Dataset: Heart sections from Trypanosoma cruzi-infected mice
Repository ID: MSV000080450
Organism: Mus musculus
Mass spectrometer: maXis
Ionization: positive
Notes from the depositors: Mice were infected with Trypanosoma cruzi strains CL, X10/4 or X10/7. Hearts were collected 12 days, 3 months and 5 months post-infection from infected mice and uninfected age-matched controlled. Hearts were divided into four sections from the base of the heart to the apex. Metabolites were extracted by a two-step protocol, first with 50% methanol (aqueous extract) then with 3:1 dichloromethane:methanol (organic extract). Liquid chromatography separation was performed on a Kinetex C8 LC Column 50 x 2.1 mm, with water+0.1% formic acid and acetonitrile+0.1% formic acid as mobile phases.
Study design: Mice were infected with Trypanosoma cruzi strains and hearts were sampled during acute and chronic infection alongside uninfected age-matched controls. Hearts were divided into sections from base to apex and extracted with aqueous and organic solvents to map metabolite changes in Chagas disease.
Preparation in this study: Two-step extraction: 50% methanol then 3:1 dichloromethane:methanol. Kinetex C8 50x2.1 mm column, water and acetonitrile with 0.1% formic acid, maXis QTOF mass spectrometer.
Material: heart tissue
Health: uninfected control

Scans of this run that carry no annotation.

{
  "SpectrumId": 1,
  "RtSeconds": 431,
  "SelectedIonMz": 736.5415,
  "x": [75.1008,81.0709,86.0978,87.0998,91.0535,124.9995,184.0745,185.0820,327.0757,328.0805,383.1423,384.1512,439.1999,496.2650,551.3290,552.3251,607.3907,734.5600,736.5413],
  "ab": [6.5,2.1,11.8,3.0,2.0,17.7,100.0,2.6,2.0,2.5,2.9,2.0,2.5,3.2,2.3,2.7,2.3,2.7,3.3]
}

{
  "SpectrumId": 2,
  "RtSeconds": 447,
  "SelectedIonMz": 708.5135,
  "x": [86.0968,91.0520,125.0039,147.1133,161.0588,181.1031,184.0738,229.0098,251.0481,307.1081,311.2969,327.0808,363.1776,383.1379,384.1451,439.2052,440.1994,495.2657,496.2682,551.3342,552.3264,579.9848,607.3853,608.4026,609.4178,663.4521,664.4581,708.5086],
  "ab": [33.8,11.7,17.0,21.4,11.3,10.1,33.3,10.3,41.1,27.4,10.6,90.8,10.6,62.7,25.5,100.0,22.8,79.1,32.6,49.4,9.9,13.3,44.1,13.8,12.0,38.8,10.1,12.9]
}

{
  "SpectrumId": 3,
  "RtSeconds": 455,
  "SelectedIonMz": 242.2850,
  "x": [85.1040,111.0787,129.0494,141.1058,148.9770,173.0740,212.1669,221.1219,223.1651,242.2862],
  "ab": [7.1,6.7,20.8,5.8,5.1,5.6,8.7,7.1,2.9,100.0]
}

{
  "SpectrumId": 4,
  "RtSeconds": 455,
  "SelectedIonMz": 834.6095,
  "x": [86.0967,104.1073,124.9998,184.0733,185.0762,834.6070],
  "ab": [22.0,2.5,14.3,100.0,4.9,9.9]
}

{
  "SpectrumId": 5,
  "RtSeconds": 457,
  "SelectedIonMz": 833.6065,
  "x": [81.0711,86.0969,87.1001,95.0862,105.0700,107.0856,109.1011,124.9995,184.0736,185.0789,197.0786,385.2703,833.6069],
  "ab": [3.2,21.1,2.1,2.0,2.2,2.2,2.2,14.5,100.0,3.4,2.9,4.6,27.8]
}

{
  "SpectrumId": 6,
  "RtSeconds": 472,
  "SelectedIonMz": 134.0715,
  "x": [74.9355,76.9340,79.0545,95.0471,96.0460,105.0431,107.0478,109.0114,115.9675,123.9616,134.0737],
  "ab": [12.5,9.4,15.6,25.4,9.0,62.9,10.2,10.9,11.7,9.0,100.0]
}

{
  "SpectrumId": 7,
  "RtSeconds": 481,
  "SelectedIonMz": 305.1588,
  "x": [94.0738,113.0547,137.1049,148.0818,245.9648,263.2445,305.1550],
  "ab": [12.5,17.7,5.2,12.5,8.2,9.1,100.0]
}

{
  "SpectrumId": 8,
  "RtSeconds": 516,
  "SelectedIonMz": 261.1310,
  "x": [128.0600,140.0754,144.0861,177.1299,201.0938,219.1238,233.1624,253.7548,261.1306],
  "ab": [14.7,4.9,17.6,11.0,15.5,13.5,14.3,4.5,100.0]
}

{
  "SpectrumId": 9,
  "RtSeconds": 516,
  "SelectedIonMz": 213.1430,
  "x": [92.0514,109.0356,111.0400,113.0255,125.0716,126.0564,129.0478,130.0466,145.0359,159.0245,169.0759,169.1212,170.1913,173.0928,176.0836,179.0971,186.1030,195.1303],
  "ab": [37.6,48.4,35.5,34.4,24.7,30.1,100.0,30.1,37.6,28.0,29.0,24.7,35.5,26.9,33.3,11.8,30.1,21.5]
}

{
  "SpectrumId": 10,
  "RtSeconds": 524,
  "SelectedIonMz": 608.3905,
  "x": [81.0710,86.0967,87.0999,91.0561,95.0817,98.9814,99.0817,104.1084,125.0005,126.0025,143.0106,184.0744,185.0773,339.2865,425.3228,426.3377,467.3354,608.3937],
  "ab": [4.3,39.6,6.6,3.4,2.4,6.9,3.1,3.6,52.3,2.8,8.2,100.0,6.9,2.7,5.2,2.0,2.1,10.4]
}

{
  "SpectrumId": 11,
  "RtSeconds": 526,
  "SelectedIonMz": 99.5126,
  "x": [74.9382,76.9286,88.0050,92.9486,94.9442,96.0093,97.0118,98.0083],
  "ab": [33.6,14.6,20.8,38.1,15.5,18.6,100.0,27.4]
}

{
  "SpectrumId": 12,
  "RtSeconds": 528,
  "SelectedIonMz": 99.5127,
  "x": [74.9401,77.9419,77.9528,83.9989,84.9450,86.9397,87.0070,88.0011,92.9478,93.0213,93.9559,97.0097,97.9995],
  "ab": [9.6,4.2,3.7,8.0,4.2,4.2,14.7,22.3,37.4,2.6,9.4,100.0,6.3]
}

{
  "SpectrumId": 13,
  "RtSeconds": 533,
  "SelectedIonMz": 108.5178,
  "x": [74.9358,74.9951,83.9572,84.0025,88.0035,89.9499,92.9449,93.0093,94.9451,96.0100,97.0100,106.0150],
  "ab": [14.2,11.0,17.4,13.9,23.1,11.0,19.2,12.8,10.0,21.7,84.0,100.0]
}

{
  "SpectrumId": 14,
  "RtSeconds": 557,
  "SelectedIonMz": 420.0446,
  "x": [84.0780,90.9472,110.0698,136.0597,154.8914,157.0778,158.0854,160.9945,171.0816,172.0891,186.0974,192.0629,208.8894,214.0950,243.0925,245.1154,260.1114,262.0245,279.8648,285.0997,287.9612,299.0205,300.9879,305.9709,331.2154,341.8212,343.8521,394.9899],
  "ab": [14.8,13.5,12.8,100.0,12.1,13.7,9.9,10.5,14.1,13.5,11.9,9.6,10.1,12.8,21.1,10.5,14.8,9.9,9.2,17.5,15.2,10.5,9.9,11.4,19.1,9.9,11.7,23.1]
}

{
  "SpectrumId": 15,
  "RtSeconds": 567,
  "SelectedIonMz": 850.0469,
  "x": [168.9490,175.9925,182.9726,232.9251,240.9708,245.9352,246.9185,249.9090,250.9073,263.9443,266.9255,315.9364,319.9280,397.2493,411.9333,412.7930,431.9614,451.9476,452.9678,463.7814,483.2847,497.2653,665.6449,675.9830,693.9955,807.9996,809.0058,826.2976],
  "ab": [7.2,13.5,7.4,8.5,8.3,30.0,7.2,9.7,8.5,9.5,7.0,6.7,12.4,6.8,7.0,8.6,17.8,8.3,8.3,9.0,6.7,8.1,7.2,18.9,6.8,100.0,20.0,7.0]
}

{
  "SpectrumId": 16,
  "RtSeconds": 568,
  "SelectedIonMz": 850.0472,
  "x": [74.9305,175.9893,182.9677,182.9972,232.9168,245.9371,246.9169,259.9542,266.9283,299.9255,319.9380,339.9290,388.9944,390.9301,401.9658,431.9448,460.3022,471.9628,543.9510,611.3279,621.0653,675.9781,678.0126,695.9821,713.7197,793.1405,807.9949,809.0002],
  "ab": [7.8,24.0,11.1,8.0,12.4,40.7,10.5,6.7,10.7,7.6,8.2,6.9,7.8,6.7,6.5,6.9,9.5,9.5,15.5,6.7,7.5,14.6,6.9,8.2,8.0,6.5,100.0,30.9]
}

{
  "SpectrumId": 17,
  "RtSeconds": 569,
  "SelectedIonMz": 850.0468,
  "x": [81.0308,149.9675,154.9941,173.9936,175.9904,245.9073,245.9366,254.9743,265.1394,317.0543,339.9484,341.9072,421.8283,449.9613,460.9833,470.7892,544.9523,555.8341,591.1490,655.9815,675.9778,682.5941,691.2067,693.9998,808.0052,809.0034,809.2912,850.0516],
  "ab": [5.2,5.5,7.3,9.8,13.6,5.8,5.5,12.3,5.4,5.5,9.0,5.8,6.0,5.8,6.5,5.4,7.9,5.8,8.5,11.5,14.0,5.7,5.4,8.5,100.0,16.2,6.2,8.7]
}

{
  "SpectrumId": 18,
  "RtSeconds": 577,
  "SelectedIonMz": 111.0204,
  "x": [86.9816,87.0036,87.1071,89.9973,90.9469,96.0086,97.0104,97.9337,105.0143,106.0170,108.9572],
  "ab": [6.1,100.0,4.9,3.6,20.4,70.2,53.4,5.2,30.0,9.4,16.0]
}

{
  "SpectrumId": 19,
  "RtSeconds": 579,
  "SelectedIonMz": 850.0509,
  "x": [84.9594,85.0158,182.9708,232.9173,234.9672,243.9335,317.9515,319.9386,357.9491,359.9399,429.9634,471.9573,501.7786,543.9492,577.0959,592.0110,638.0911,655.9679,664.1731,675.9748,676.7265,725.3839,761.2195,771.4232,808.0001,809.0005,819.7498,850.0538],
  "ab": [12.6,7.4,12.6,11.5,7.0,6.5,9.9,8.3,10.4,7.0,7.4,13.5,6.1,14.4,7.0,8.1,9.2,11.7,7.0,10.9,7.5,8.8,7.0,6.3,100.0,10.9,6.5,13.5]
}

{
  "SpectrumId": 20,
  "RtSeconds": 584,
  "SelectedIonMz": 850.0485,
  "x": [107.9796,153.0029,174.0921,227.9324,234.9637,236.9650,245.9346,246.9168,246.9314,247.9313,287.9704,299.9206,339.9478,357.9829,430.1216,472.9474,530.3521,536.8573,563.9629,566.9799,592.1437,641.1637,648.5234,675.9824,808.0027,809.0048,810.0020,850.0541],
  "ab": [16.7,8.8,10.3,9.8,10.7,11.0,22.2,9.8,11.9,12.4,9.3,10.3,10.3,9.3,10.5,10.5,9.3,9.8,16.9,9.5,9.5,11.5,16.2,29.1,100.0,13.6,10.7,10.5]
}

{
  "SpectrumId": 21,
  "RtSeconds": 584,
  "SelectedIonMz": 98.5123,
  "x": [74.9977,87.0048,90.9447,96.0088,97.0094],
  "ab": [13.5,74.3,12.4,100.0,11.9]
}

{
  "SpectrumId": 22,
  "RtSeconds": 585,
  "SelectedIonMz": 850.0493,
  "x": [135.9807,161.0349,180.9762,230.9357,245.9377,247.9372,266.9400,317.9359,337.9291,359.9463,402.1565,431.9533,469.3362,503.5487,519.0659,523.9782,556.3448,563.9546,583.9730,615.7010,635.9752,655.9740,675.9865,676.9795,677.9816,697.7631,808.0058,808.9972],
  "ab": [7.4,9.1,10.5,8.6,37.5,10.1,8.4,18.5,8.2,11.5,9.9,8.9,9.3,11.7,7.2,7.8,7.2,6.8,10.3,6.8,8.0,18.9,17.3,12.3,8.6,7.8,100.0,15.6]
}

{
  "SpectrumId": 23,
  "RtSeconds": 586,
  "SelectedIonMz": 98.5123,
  "x": [86.0082,87.0048,90.9461,96.0100],
  "ab": [25.2,26.4,100.0,93.6]
}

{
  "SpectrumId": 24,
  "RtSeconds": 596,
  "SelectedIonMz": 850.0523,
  "x": [84.9596,90.0131,175.9868,216.9578,236.9646,241.9500,245.9357,246.9120,254.9626,320.9175,328.9762,337.9550,339.9357,369.9783,451.9512,471.9561,501.9482,529.6781,544.9737,563.9374,563.9709,636.9949,675.9807,735.0635,807.9984,808.9680,809.0231,826.6306],
  "ab": [11.0,10.4,15.7,13.5,16.9,11.8,28.1,16.9,20.2,11.8,10.7,12.6,12.4,11.8,13.5,13.5,12.1,11.0,13.5,11.0,12.6,13.2,28.7,11.5,100.0,14.6,22.8,11.0]
}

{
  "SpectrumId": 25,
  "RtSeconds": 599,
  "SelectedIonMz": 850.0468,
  "x": [128.8478,143.9858,149.9442,164.0279,175.9921,182.9706,183.9524,245.9378,247.9371,267.0143,299.9385,319.9318,320.9197,331.9661,335.9425,339.9256,359.9509,411.9318,460.7081,510.7649,543.9583,563.9617,577.7071,627.9805,675.9801,807.9989,808.9991,845.9989],
  "ab": [6.0,7.8,7.3,6.0,5.8,8.5,6.6,18.7,8.7,6.0,9.7,7.2,5.3,6.3,5.5,5.5,13.3,6.3,6.0,6.6,9.9,13.0,6.6,5.6,22.0,100.0,19.8,5.6]
}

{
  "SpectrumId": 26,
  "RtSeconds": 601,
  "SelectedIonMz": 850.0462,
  "x": [75.0035,122.0046,175.9903,182.9704,201.9573,234.9644,237.9798,245.9361,246.9215,248.9125,255.9677,282.8508,299.9296,315.9461,431.9419,479.7556,543.9614,568.2349,580.8416,638.1515,663.8429,674.9153,675.9996,676.9827,693.9766,808.0001,809.0012,850.0558],
  "ab": [6.7,7.3,9.3,7.3,11.0,12.7,8.6,16.6,9.2,9.7,8.2,7.3,7.1,15.5,15.9,6.9,11.8,8.4,12.2,6.9,7.8,7.5,15.5,9.7,10.3,100.0,40.2,12.9]
}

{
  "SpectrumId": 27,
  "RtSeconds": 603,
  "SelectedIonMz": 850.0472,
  "x": [92.0275,106.9622,108.0247,123.9961,132.9984,139.0168,151.0016,171.9263,173.9900,182.9668,245.9384,246.9086,248.9131,266.9317,319.9301,320.9262,324.9282,359.9337,430.7659,543.9643,552.0266,563.9654,655.9676,675.9720,677.6181,693.9881,808.0013,809.0070],
  "ab": [7.0,6.0,5.7,5.5,6.8,6.3,6.6,6.6,7.8,9.6,20.4,11.3,8.4,14.9,9.7,8.6,10.7,7.1,9.9,14.6,5.8,8.1,7.6,19.1,6.3,9.2,100.0,18.0]
}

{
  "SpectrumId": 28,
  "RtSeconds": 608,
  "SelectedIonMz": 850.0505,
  "x": [245.9366,246.9193,263.9558,268.9256,297.9307,299.9293,319.3851,326.1494,328.0049,359.9549,454.9316,463.8427,485.2207,543.9464,544.1577,563.9657,616.1077,618.3068,655.9759,675.9778,693.9722,695.9805,731.7579,751.7388,807.9978,808.9964,848.3518,850.0559],
  "ab": [13.6,7.9,5.7,6.6,6.5,11.9,8.0,6.0,7.7,9.4,5.6,6.2,6.6,7.9,6.2,10.3,7.3,6.8,8.0,7.1,6.2,6.6,8.0,7.6,100.0,7.1,5.7,12.3]
}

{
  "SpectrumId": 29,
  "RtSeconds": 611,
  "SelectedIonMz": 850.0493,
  "x": [88.0176,92.0298,95.0089,153.9864,185.9499,244.9211,245.9380,263.9473,299.9316,320.9200,324.9290,335.9401,337.9532,339.9456,359.9362,360.9504,430.7926,431.9470,563.9744,575.2513,655.9753,675.9732,713.1292,794.0054,808.0021,809.0015,810.0300,850.0509],
  "ab": [5.5,5.5,7.6,5.3,8.2,5.3,17.4,6.8,7.6,8.4,7.9,7.3,9.3,5.8,6.9,5.2,5.3,6.5,5.5,5.3,10.3,7.7,5.9,5.5,100.0,19.6,6.3,17.4]
}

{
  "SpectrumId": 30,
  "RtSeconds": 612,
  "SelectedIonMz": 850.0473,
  "x": [95.0080,122.9928,175.9879,182.9490,230.9484,236.9571,245.9365,249.8988,299.9206,311.9567,319.9369,411.9289,431.9443,456.1225,523.9417,544.9650,549.2899,555.1585,563.9697,583.9686,595.3901,635.9772,675.9664,676.9956,807.4818,807.9961,809.0072,809.5938],
  "ab": [8.3,6.6,12.9,4.9,5.1,4.7,18.9,6.2,13.3,5.4,6.6,5.1,7.4,5.3,5.5,5.0,5.9,5.9,8.4,7.6,4.7,4.9,8.4,7.4,6.0,100.0,12.1,5.9]
}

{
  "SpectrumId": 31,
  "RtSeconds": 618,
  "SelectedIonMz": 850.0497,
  "x": [147.9691,154.9958,201.9676,225.9262,245.9364,246.8785,247.9282,263.9471,264.9337,265.9435,270.9413,282.9550,316.9327,317.9335,319.9345,320.9322,324.9339,337.9466,370.9705,408.7608,415.7695,543.9485,602.9601,639.1948,655.9668,675.9769,808.0021,809.0114],
  "ab": [5.6,5.3,5.7,5.3,10.8,6.2,12.5,6.2,6.6,7.4,6.6,5.4,5.7,7.8,13.3,5.4,6.0,6.6,5.4,6.8,5.4,11.9,6.2,6.6,10.8,9.0,100.0,11.4]
}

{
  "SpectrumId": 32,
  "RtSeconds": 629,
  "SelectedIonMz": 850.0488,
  "x": [149.9667,167.9374,173.9897,227.9223,227.9574,228.9257,236.9621,243.9367,245.9411,246.0001,246.9211,247.9417,248.9269,293.9391,299.9235,320.9349,342.9434,387.7432,431.9400,458.1906,471.9685,510.9605,543.9429,563.9747,675.9582,808.0095,809.0147,850.0444],
  "ab": [5.1,5.1,5.7,5.5,5.2,7.3,6.6,8.2,7.9,5.2,16.7,5.2,6.2,5.4,14.7,6.3,6.5,5.1,6.3,5.2,5.5,5.4,5.1,6.0,8.1,100.0,12.2,7.9]
}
